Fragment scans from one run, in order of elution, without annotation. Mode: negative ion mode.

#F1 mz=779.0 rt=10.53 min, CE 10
Peak m/z;Relative intensity
353.0;3000
459.0;3000
462.8;2856
480.9;3286
494.9;3000
514.9;3071
521.0;4072
542.9;3999
574.9;4072
594.9;6499
718.9;6787
738.8;4714
758.9;5142
778.9;10000

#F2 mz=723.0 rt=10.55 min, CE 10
Peak m/z;Relative intensity
227.2;10000
414.9;3179
453.2;2416
470.9;3687
479.0;3052
518.9;2416
582.9;2585
602.9;2966
622.9;3474
642.9;3813
663.4;5977
682.9;3008
702.8;4153
722.9;7163

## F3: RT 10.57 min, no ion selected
Peak m/z;Relative intensity
322.9;4595
339.1;10000
380.2;5947
446.1;4595
542.0;4055
579.9;4324
600.2;3784
662.8;5405
684.0;8110
722.3;10000
748.2;9458
772.4;5947
794.2;4055
850.4;5137

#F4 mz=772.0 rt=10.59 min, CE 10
Peak m/z;Relative intensity
253.2;4688
391.9;2812
460.0;2812
474.2;6562
478.2;7188
496.9;4219
528.1;7656
545.9;3750
711.9;3594
712.4;10000
731.9;5156
751.8;3906
771.9;8750
772.3;6094

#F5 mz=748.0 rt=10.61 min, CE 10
Peak m/z;Relative intensity
227.2;9478
227.5;739
253.2;5825
281.2;1130
370.1;522
452.2;1218
478.2;1913
539.8;1174
545.0;522
647.9;565
667.9;739
688.3;10000
707.9;478
747.9;1392

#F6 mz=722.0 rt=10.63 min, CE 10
Peak m/z;Relative intensity
227.2;6558
227.6;1578
255.2;810
283.0;283
312.2;445
373.9;526
434.1;364
452.2;3967
454.0;486
467.9;486
471.9;324
601.9;567
662.3;10000
721.9;1295

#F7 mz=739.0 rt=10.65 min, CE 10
Peak m/z;Relative intensity
172.1;3757
303.0;5908
434.9;4429
442.9;3423
475.0;3489
530.9;4026
534.9;4966
554.9;6445
574.9;4966
598.8;4026
614.9;4229
678.8;4294
718.9;5972
738.9;10000

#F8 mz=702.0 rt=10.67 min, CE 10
Peak m/z;Relative intensity
303.0;239
312.3;10000
312.8;265
472.2;288
490.2;336
492.2;247
512.2;378
556.1;505
576.1;415
616.2;213

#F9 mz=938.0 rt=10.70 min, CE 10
Peak m/z;Relative intensity
367.0;4878
452.0;4390
464.0;4512
547.8;4268
609.9;4756
621.0;4878
625.9;3660
652.0;4756
663.9;3779
757.9;7075
797.8;4390
817.9;4634
837.9;10000
937.8;7075

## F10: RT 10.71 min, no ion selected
Peak m/z;Relative intensity
322.0;7856
339.6;4285
358.9;4644
379.4;7500
385.8;4644
389.3;5181
399.1;3928
419.0;3750
511.7;4644
691.0;4822
719.1;6431
723.0;5537
748.4;10000
761.0;5000

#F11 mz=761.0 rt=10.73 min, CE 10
Peak m/z;Relative intensity
303.2;2542
323.1;3560
339.1;2795
383.1;2795
439.0;3813
464.9;2627
477.0;3306
517.0;6694
534.9;2881
556.9;7036
636.9;3474
660.9;3389
700.8;2795
760.9;10000

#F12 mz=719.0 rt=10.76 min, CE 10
Peak m/z;Relative intensity
411.0;2944
434.9;2722
494.9;5054
514.9;4111
530.9;2612
534.9;2666
578.9;3279
614.9;2888
638.8;2778
658.9;2888
659.3;5112
678.9;3110
718.9;10000
719.3;4390

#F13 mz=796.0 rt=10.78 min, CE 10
Peak m/z;Relative intensity
303.2;4500
438.9;2800
507.9;3401
517.8;2700
572.1;3301
611.9;4099
655.9;3301
676.0;5000
690.4;3701
715.9;5000
735.9;3401
755.8;3101
775.9;7300
795.9;10000

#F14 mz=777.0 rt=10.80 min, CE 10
Peak m/z;Relative intensity
386.9;3936
458.9;4016
488.9;4753
533.0;3525
542.9;3442
552.9;3853
572.9;3606
592.9;3525
610.9;3525
612.8;4016
637.0;4836
716.9;3853
756.9;10000
776.8;9673

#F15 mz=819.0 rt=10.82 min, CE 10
Peak m/z;Relative intensity
319.0;4419
419.0;6162
462.9;4419
464.9;8374
514.8;6626
525.0;6396
548.9;4419
586.9;4534
655.0;5347
698.8;4534
718.8;5000
778.9;4651
818.8;10000
819.3;6978

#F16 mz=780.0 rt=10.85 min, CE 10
Peak m/z;Relative intensity
421.1;3088
421.9;3757
447.9;3423
505.9;4497
536.0;4026
555.9;5771
575.9;4160
592.0;2954
615.9;3020
659.9;5166
699.9;3223
740.0;3892
759.9;6445
779.9;10000

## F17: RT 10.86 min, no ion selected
Peak m/z;Relative intensity
302.3;2073
358.7;3171
398.8;4756
454.0;1951
493.2;1830
532.0;2561
571.1;2073
688.7;3049
722.4;2439
748.8;10000
763.5;2927
776.8;4146
791.9;4023
808.2;2683

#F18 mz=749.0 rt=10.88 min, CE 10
Peak m/z;Relative intensity
227.2;6035
228.2;2683
253.2;6831
396.9;2195
452.2;1951
453.1;1525
464.9;1708
478.2;4146
487.0;1586
499.0;1769
668.9;2439
688.4;2134
689.3;10000
748.8;2927

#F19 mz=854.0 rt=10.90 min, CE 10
Peak m/z;Relative intensity
318.1;7998
350.0;4666
376.9;4666
390.0;6665
467.9;6665
548.9;10000
549.9;7998
584.0;7998
605.9;7334
670.0;6665
689.9;7998
693.8;6001
833.9;8667
853.9;7998

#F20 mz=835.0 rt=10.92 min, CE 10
Peak m/z;Relative intensity
319.0;3064
351.0;4685
485.0;4324
487.0;3784
558.9;3694
567.0;4775
570.9;3513
590.9;5044
610.9;4324
630.9;4143
670.9;3604
714.9;3513
734.9;4956
834.9;10000

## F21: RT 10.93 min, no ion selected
Peak m/z;Relative intensity
302.9;1506
318.3;7124
382.5;2192
406.7;2054
419.7;1918
445.0;5479
499.0;2466
645.0;2603
688.8;3699
717.4;5205
748.2;10000
762.9;5068
774.1;2739
810.0;2192

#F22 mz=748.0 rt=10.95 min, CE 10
Peak m/z;Relative intensity
227.2;9023
253.2;6089
255.3;2717
338.1;761
450.1;870
452.1;3369
452.3;652
478.2;1902
609.8;978
688.3;10000
689.0;652
728.0;1576
747.9;2771
748.3;1250

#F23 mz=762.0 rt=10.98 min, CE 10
Peak m/z;Relative intensity
301.0;2386
303.2;10000
329.2;5229
331.8;1364
340.9;1818
405.2;3069
457.9;1932
471.9;1818
476.2;1250
539.9;2500
561.5;2159
621.8;1364
641.9;6138
681.9;1591

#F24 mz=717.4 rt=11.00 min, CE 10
Peak m/z;Relative intensity
433.0;2878
472.9;3452
489.0;4675
496.9;2949
502.9;3525
510.9;3381
513.0;5396
516.9;3596
576.9;2805
592.9;3022
596.9;4028
677.0;4460
696.9;3237
717.4;10000

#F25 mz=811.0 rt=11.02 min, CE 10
Peak m/z;Relative intensity
470.9;3071
502.9;3726
506.9;3660
566.9;3594
568.9;3857
582.9;3660
586.9;3530
590.9;3137
606.9;3987
614.8;3137
626.9;4053
650.9;4314
690.9;3921
810.8;10000

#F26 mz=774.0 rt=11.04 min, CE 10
Peak m/z;Relative intensity
224.1;1947
227.2;2744
253.2;9824
281.2;1504
282.2;1681
315.9;1327
460.2;1062
476.2;531
478.2;5664
517.0;797
609.9;1681
714.4;10000
773.7;885
774.3;2035

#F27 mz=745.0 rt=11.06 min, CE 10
Peak m/z;Relative intensity
354.9;5264
431.0;2983
452.9;4561
460.9;4385
476.9;2632
481.1;3684
521.0;3333
577.0;4036
578.9;3157
580.8;3508
685.4;5615
699.4;10000
704.8;4912
744.9;3508

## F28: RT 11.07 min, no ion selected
Peak m/z;Relative intensity
322.1;1666
359.0;10000
385.1;2754
411.5;870
438.8;724
460.0;1305
499.2;580
596.6;870
688.2;1594
712.5;2102
734.0;1232
748.4;3696
760.5;2827
824.8;724

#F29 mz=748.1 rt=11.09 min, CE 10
Peak m/z;Relative intensity
227.2;4036
253.2;3420
255.2;7720
281.2;1404
338.2;1754
452.2;4124
454.9;1578
478.2;1578
557.9;2106
587.9;1404
604.0;1578
647.9;2983
688.3;10000
748.4;7192

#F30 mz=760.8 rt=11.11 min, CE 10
Peak m/z;Relative intensity
325.0;5835
351.0;5557
409.1;8335
437.1;9165
487.0;5557
493.1;5557
497.0;10000
536.9;6387
596.9;7778
617.0;9165
700.9;10000
720.9;5278
740.9;8057
760.9;6113

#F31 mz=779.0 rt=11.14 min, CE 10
Peak m/z;Relative intensity
359.1;4795
379.0;5205
486.9;5508
514.9;7041
534.9;4795
552.8;5610
555.0;4592
572.9;4695
574.9;5308
594.9;5103
654.9;4285
658.9;6528
758.8;4285
778.9;10000

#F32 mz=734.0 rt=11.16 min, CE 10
Peak m/z;Relative intensity
405.9;6182
411.9;5454
441.9;8184
442.9;5454
460.0;6548
463.9;5820
469.9;4727
510.0;6001
530.1;6729
630.0;5093
674.1;10000
693.8;5820
713.9;8911
733.9;8545

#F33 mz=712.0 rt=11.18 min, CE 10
Peak m/z;Relative intensity
253.2;10000
279.2;8364
330.0;2156
356.0;2759
402.0;3879
432.2;3018
482.0;2585
484.0;4915
488.0;3018
568.2;3362
611.9;4482
631.9;2156
691.8;2932
712.4;9136

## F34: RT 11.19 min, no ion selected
Peak m/z;Relative intensity
324.7;1382
351.4;1788
360.0;1138
367.9;1301
393.8;1870
439.0;1301
482.4;1057
687.1;2032
700.8;1708
720.8;2764
748.0;10000
761.9;3821
774.8;6587
809.0;1544

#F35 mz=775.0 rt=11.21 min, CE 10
Peak m/z;Relative intensity
253.2;8999
339.0;3401
341.0;4600
417.1;3201
422.9;6699
435.0;3701
452.9;3999
478.2;3201
511.0;3501
634.9;3501
715.4;10000
735.0;3899
754.8;5000
774.9;5698

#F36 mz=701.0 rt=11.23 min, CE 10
Peak m/z;Relative intensity
386.9;1779
412.9;2062
456.9;1830
476.9;4072
496.9;1985
516.9;3015
536.9;2139
560.9;1985
580.9;2834
600.9;1907
640.9;2036
660.9;3633
680.9;3350
700.9;10000

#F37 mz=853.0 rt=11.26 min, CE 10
Peak m/z;Relative intensity
382.9;4529
506.9;4622
511.0;5283
532.9;4529
562.9;4905
568.9;7358
588.9;6226
666.9;4622
668.9;5474
752.9;5190
772.9;5376
812.9;7075
832.8;4812
852.8;10000

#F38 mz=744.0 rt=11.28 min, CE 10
Peak m/z;Relative intensity
403.9;2803
436.2;2898
451.9;2898
487.9;6357
531.0;2898
536.4;4485
620.0;2991
623.9;3457
643.8;3926
698.0;3083
703.9;3552
723.8;3271
743.8;7012
744.4;10000

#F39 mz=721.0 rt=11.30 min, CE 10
Peak m/z;Relative intensity
358.9;7373
407.0;5757
450.9;3132
478.9;3132
492.9;3838
501.0;5962
512.9;3635
516.9;3333
536.9;3132
554.9;3132
580.9;5151
596.9;3535
637.0;3435
720.9;10000

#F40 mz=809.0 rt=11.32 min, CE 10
Peak m/z;Relative intensity
395.0;3611
450.9;4907
484.9;3704
500.9;5371
502.9;3889
540.9;5278
544.9;3889
564.9;7686
584.9;4075
617.1;4075
668.9;4907
788.9;3796
808.9;10000
809.4;6665

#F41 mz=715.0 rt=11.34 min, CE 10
Peak m/z;Relative intensity
383.0;2898
439.0;2671
450.9;6421
452.9;3921
470.9;2898
490.9;3523
510.9;3806
530.9;5059
550.9;3750
614.9;4092
634.9;2727
654.9;3635
694.9;3921
714.8;10000

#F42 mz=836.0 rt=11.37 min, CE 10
Peak m/z;Relative intensity
297.2;450
298.0;440
315.1;330
329.0;294
331.1;477
391.1;1119
392.2;899
417.2;1542
418.2;1367
553.2;523
579.1;321
580.3;303
623.0;303
836.3;10000

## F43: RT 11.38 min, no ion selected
Peak m/z;Relative intensity
320.3;1775
323.3;1420
358.7;4260
404.6;1420
453.1;1953
554.1;1479
687.2;1301
715.0;1775
747.9;3196
762.7;10000
774.6;6035
800.7;1716
806.2;2544
851.0;2900

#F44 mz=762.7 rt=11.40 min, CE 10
Peak m/z;Relative intensity
253.2;2344
255.2;6250
283.3;1172
327.2;7031
327.7;3281
435.0;1406
452.2;10000
466.2;2734
466.9;1641
524.2;1094
577.0;1250
578.8;1094
702.3;1172
702.5;1094

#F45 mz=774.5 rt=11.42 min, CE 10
Peak m/z;Relative intensity
253.2;3525
255.2;3362
307.3;738
418.2;984
424.9;656
476.6;820
478.2;3279
480.2;984
509.3;1066
532.8;1639
542.9;738
654.9;492
714.4;10000
774.3;3853

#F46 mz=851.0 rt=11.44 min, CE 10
Peak m/z;Relative intensity
255.2;5532
304.9;3108
327.2;5728
454.8;3398
480.2;3689
503.0;4465
544.9;3108
566.9;4465
578.9;3689
606.9;2815
662.8;3398
790.4;4272
791.3;10000
850.9;3010

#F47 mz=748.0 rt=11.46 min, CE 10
Peak m/z;Relative intensity
227.2;1205
255.3;1921
281.2;2019
391.2;2085
392.1;1042
461.2;1400
483.9;1108
504.0;847
567.9;880
604.0;1498
687.4;8306
688.4;10000
707.9;1140
748.4;5210

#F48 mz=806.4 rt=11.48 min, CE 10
Peak m/z;Relative intensity
153.0;1598
165.2;1598
172.4;3137
255.3;4675
327.3;2307
391.2;7930
409.2;10000
417.0;2603
462.3;1775
562.8;2012
719.3;2130
746.4;2544
786.8;2603
806.3;3137

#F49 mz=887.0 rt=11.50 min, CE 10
Peak m/z;Relative intensity
283.3;542
297.1;542
298.0;583
303.2;2402
304.2;1459
305.2;444
419.2;3958
420.2;2527
421.2;625
581.2;736
582.2;750
583.2;958
599.3;861
887.4;10000

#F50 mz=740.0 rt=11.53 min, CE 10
Peak m/z;Relative intensity
304.0;4341
378.0;6226
385.0;6982
447.9;4341
476.0;5757
513.9;7734
515.9;5000
549.9;3867
579.9;5474
621.9;3867
699.9;3867
719.8;8018
739.9;10000
740.3;6509

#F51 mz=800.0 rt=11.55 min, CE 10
Peak m/z;Relative intensity
251.2;1503
253.3;1267
281.2;3474
281.4;1503
305.3;3333
318.1;1127
408.0;1409
476.2;2583
480.2;2394
488.2;1831
504.2;1127
506.2;1971
740.4;10000
800.4;5166

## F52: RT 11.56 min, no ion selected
Peak m/z;Relative intensity
358.9;484
406.2;204
553.2;356
662.7;530
673.8;269
689.0;726
716.1;204
738.7;654
748.9;1813
762.7;10000
775.6;942
789.6;397
826.8;481

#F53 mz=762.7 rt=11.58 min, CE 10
Peak m/z;Relative intensity
255.2;3708
255.7;731
283.2;2585
309.3;1349
327.2;10000
327.8;337
434.3;899
452.2;10000
452.5;787
506.1;562
762.4;3259

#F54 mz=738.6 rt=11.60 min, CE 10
Peak m/z;Relative intensity
255.2;1827
259.2;1063
277.5;498
281.2;897
303.2;10000
305.4;1628
331.2;2891
424.1;332
452.2;1295
534.8;399
552.8;631
679.0;498
688.4;465
738.3;2159

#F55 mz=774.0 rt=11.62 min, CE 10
Peak m/z;Relative intensity
251.2;2170
253.2;1163
255.3;3953
281.3;10000
417.1;3257
418.2;2249
462.3;1395
478.2;2015
480.2;2712
509.3;2791
510.1;1163
714.4;5117
773.9;2480
774.4;9224

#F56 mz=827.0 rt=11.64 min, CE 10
Peak m/z;Relative intensity
303.2;10000
303.6;610
304.2;3933
305.2;949
458.9;712
480.3;746
493.0;916
618.9;508
646.9;678
686.9;508
726.9;949
766.4;1051
767.4;2542
826.9;508

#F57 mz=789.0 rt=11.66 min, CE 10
Peak m/z;Relative intensity
255.2;4822
281.3;10000
283.3;6606
327.2;8931
328.2;6606
413.0;4644
464.9;5537
478.2;8569
479.2;7681
481.0;4285
564.9;3750
645.0;3928
648.9;7500
789.3;3750

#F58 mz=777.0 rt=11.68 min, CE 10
Peak m/z;Relative intensity
227.3;1534
253.2;3977
254.2;1648
255.2;7559
255.7;852
256.2;1989
282.2;739
478.1;1250
479.2;1307
506.2;568
716.3;625
716.5;852
717.4;10000
737.0;682

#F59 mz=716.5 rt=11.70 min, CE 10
Peak m/z;Relative intensity
227.2;1101
253.2;3525
254.2;308
255.2;10000
281.2;925
380.9;352
438.9;441
468.9;352
478.3;2158
480.2;529
506.9;617
509.0;705
676.8;529
716.4;3171

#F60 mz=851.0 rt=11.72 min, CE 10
Peak m/z;Relative intensity
355.1;4480
418.9;4375
482.9;4895
541.0;4270
563.0;5312
564.9;4895
586.9;6250
606.9;6353
626.8;5000
666.9;4895
690.9;4167
726.9;4375
770.9;7812
850.8;10000

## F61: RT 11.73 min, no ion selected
Peak m/z;Relative intensity
690.0;2522
716.9;2764
738.7;1050
750.8;7959
766.9;211
776.9;10000
827.0;781

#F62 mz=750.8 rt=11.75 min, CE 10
Peak m/z;Relative intensity
224.1;246
227.2;6484
255.2;10000
363.1;295
418.1;442
434.1;467
452.2;3440
462.1;467
480.2;3538
690.4;8721
691.3;712

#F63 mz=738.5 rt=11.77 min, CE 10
Peak m/z;Relative intensity
303.3;10000
303.5;1183
452.2;3979
482.1;2581
495.0;968
678.9;538
688.4;215
738.3;2581

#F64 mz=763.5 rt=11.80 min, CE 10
Peak m/z;Relative intensity
255.2;3225
256.2;2742
327.2;3386
452.4;3547
453.1;2258
510.1;2258
511.9;4355
559.9;2258
683.9;4033
703.4;10000
704.0;2903
717.4;6772
763.4;7095
763.9;5322

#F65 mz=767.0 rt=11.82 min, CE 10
Peak m/z;Relative intensity
303.2;10000
304.2;5415
349.0;2500
522.9;3416
543.0;5166
549.8;2749
563.0;4500
566.9;4084
598.9;3083
622.9;2500
666.9;3000
717.3;3333
746.8;2583
766.9;4751

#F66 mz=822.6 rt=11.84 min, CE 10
Peak m/z;Relative intensity
253.2;2056
255.2;3250
303.2;558
305.3;355
329.2;381
331.3;1142
331.7;355
452.2;381
478.2;2081
480.2;1345
506.3;482
580.8;381
716.4;10000
822.8;762

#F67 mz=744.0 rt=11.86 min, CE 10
Peak m/z;Relative intensity
253.2;1083
281.2;767
282.3;1196
427.9;790
488.4;1265
506.4;1083
518.0;790
536.4;10000
574.9;858
623.9;970
643.9;835
684.0;1355
698.4;745
743.9;2505

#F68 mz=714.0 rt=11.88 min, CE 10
Peak m/z;Relative intensity
253.2;8521
255.3;463
281.2;10000
281.8;833
432.2;833
450.2;1573
478.2;3518
714.4;8706

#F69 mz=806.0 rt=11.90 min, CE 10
Peak m/z;Relative intensity
303.2;8335
391.2;5835
409.1;10000
463.9;1666
487.8;4167
661.9;1250
719.5;1250

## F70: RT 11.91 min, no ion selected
Peak m/z;Relative intensity
662.8;267
688.9;6333
716.7;4548
738.6;2542
750.7;4036
766.4;431
776.9;10000
802.9;694
826.9;238

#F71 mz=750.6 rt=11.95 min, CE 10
Peak m/z;Relative intensity
227.2;3132
227.5;842
255.2;6128
389.1;303
443.0;1111
452.2;4412
452.4;337
480.3;1279
546.9;909
690.4;10000
690.8;707

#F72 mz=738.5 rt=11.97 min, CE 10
Peak m/z;Relative intensity
205.2;1464
255.3;2439
259.2;1464
303.3;10000
452.1;975
452.4;488
488.8;732
738.3;2195
738.8;732

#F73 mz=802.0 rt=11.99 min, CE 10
Peak m/z;Relative intensity
253.3;1411
255.2;1595
279.3;552
281.2;3374
353.0;245
478.2;1718
478.4;552
488.3;1350
504.2;1533
506.3;1779
578.0;613
742.4;10000
742.9;981

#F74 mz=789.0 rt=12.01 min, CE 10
Peak m/z;Relative intensity
255.3;10000
256.2;2195
281.2;9753
281.7;4389
282.2;8290
416.9;2926
429.0;5121
445.0;3414
503.1;2926
524.1;2682
525.2;7074
557.2;8049
608.9;5852
769.0;4389

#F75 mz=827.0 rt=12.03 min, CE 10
Peak m/z;Relative intensity
303.2;10000
304.2;3276
480.2;1617
487.0;1787
528.9;4214
600.8;1489
602.9;2340
706.9;2681
726.9;1617
746.8;2297
766.8;1532
767.3;2340
806.9;1447
826.8;3362

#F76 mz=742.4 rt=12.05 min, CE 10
Peak m/z;Relative intensity
196.1;1047
253.3;2325
255.2;3838
255.7;2094
279.3;5815
280.2;4187
281.3;10000
281.7;2559
282.3;3257
453.1;8022
478.9;1511
479.2;1628
504.2;2325
742.4;5000

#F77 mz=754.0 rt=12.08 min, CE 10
Peak m/z;Relative intensity
281.2;4050
400.0;661
401.2;10000
418.1;1198
449.9;909
465.9;1528
472.2;1818
485.0;992
490.2;7026
523.9;826
653.8;1157
733.8;703
753.9;1447
754.4;6074

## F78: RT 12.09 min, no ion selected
Peak m/z;Relative intensity
517.8;1404
673.3;470
689.8;2146
701.9;939
715.5;4729
742.5;2371
750.8;2452
759.2;912
765.0;3130
772.6;1682
776.9;10000
783.3;617
788.7;508
803.0;3643

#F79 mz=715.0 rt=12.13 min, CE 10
Peak m/z;Relative intensity
253.2;5039
255.3;3953
256.2;4187
279.2;3101
281.2;3179
400.9;2559
426.9;1938
453.2;3022
478.1;1628
510.9;1395
574.8;2480
614.9;2015
714.9;1163
715.4;10000

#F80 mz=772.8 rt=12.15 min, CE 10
Peak m/z;Relative intensity
255.2;1443
281.2;10000
281.7;348
375.2;3582
401.2;671
444.2;1393
462.2;3035
462.4;572
488.2;647
490.2;622
508.2;6963
564.4;323
726.4;1666
772.9;323

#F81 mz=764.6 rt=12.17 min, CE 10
Peak m/z;Relative intensity
255.3;1270
303.2;4919
329.3;10000
452.2;2222
478.2;1904
563.6;952
764.4;2856

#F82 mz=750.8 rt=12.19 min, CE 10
Peak m/z;Relative intensity
303.2;10000
304.3;5083
304.7;1271
305.2;4958
329.2;1991
403.2;1229
438.2;1271
438.7;1398
446.2;1526
462.2;1144
463.2;5889
464.2;9663
690.4;1440
750.4;2457

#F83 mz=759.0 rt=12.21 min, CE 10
Peak m/z;Relative intensity
333.0;6294
351.0;6479
369.0;6294
417.0;7778
465.0;5928
467.0;10000
490.9;7036
534.9;9443
549.9;6294
575.0;5928
594.8;6851
659.0;6851
758.9;10000
759.3;6665

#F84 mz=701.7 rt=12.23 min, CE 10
Peak m/z;Relative intensity
253.2;7051
254.2;3899
254.6;1051
255.2;2781
281.3;1694
282.2;2238
403.2;916
404.2;1967
405.0;1017
446.2;1559
447.2;2812
464.2;5322
465.2;7085
701.4;10000

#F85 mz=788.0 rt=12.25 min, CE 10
Peak m/z;Relative intensity
281.2;6001
335.0;1846
337.1;1846
361.0;3691
362.1;3384
397.0;1846
500.2;4153
509.9;2000
543.9;3076
583.9;2153
643.7;3230
742.4;3999
787.9;10000
788.3;2922

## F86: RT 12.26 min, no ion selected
Peak m/z;Relative intensity
509.3;405
555.8;328
596.5;707
622.7;635
673.5;303
690.8;902
698.9;693
716.8;10000
741.8;223
750.9;217
766.8;760
776.7;654
803.1;298

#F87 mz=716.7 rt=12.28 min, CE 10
Peak m/z;Relative intensity
253.2;848
255.2;8125
281.2;10000
281.6;312
434.2;446
452.2;3125
478.1;268
478.3;1339
480.2;1428
716.4;8169

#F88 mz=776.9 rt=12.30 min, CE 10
Peak m/z;Relative intensity
253.2;714
255.2;238
329.2;714
331.2;10000
331.8;476
444.6;476
446.2;317
462.2;3691
464.2;436
465.3;397
466.2;476
716.5;912
716.8;317
776.6;516

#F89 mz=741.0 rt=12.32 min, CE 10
Peak m/z;Relative intensity
281.3;3613
305.2;3613
306.3;10000
377.0;2773
391.0;2269
432.9;2354
457.2;2437
486.9;2017
497.0;2017
516.9;2605
536.9;2856
701.0;2354
720.9;4119
740.9;4285

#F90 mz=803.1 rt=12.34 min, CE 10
Peak m/z;Relative intensity
255.2;2378
419.0;2448
427.0;2588
442.9;2866
499.0;6084
519.0;2866
530.9;2866
558.9;2517
578.9;2798
624.8;2517
635.0;2937
642.9;2378
743.4;10000
802.8;6992

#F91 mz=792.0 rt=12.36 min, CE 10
Peak m/z;Relative intensity
283.3;699
303.2;1505
309.3;3872
328.1;457
329.2;6104
331.2;10000
331.6;1666
346.0;591
480.3;1237
481.2;403
607.9;376
771.9;430
773.6;1022
791.8;645

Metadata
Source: Mus musculus
MS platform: ABI Sciex 5500 QTrap
Method: precursor scan 255, negative mode, C18
Time: embryonic day 18.5
Material: embryonic eye lens
Genotype: wild type
Sample: chromatography: Reversed phase; Thermo Accucore C18 (100 x 4.6mm, 2um)
Dataset: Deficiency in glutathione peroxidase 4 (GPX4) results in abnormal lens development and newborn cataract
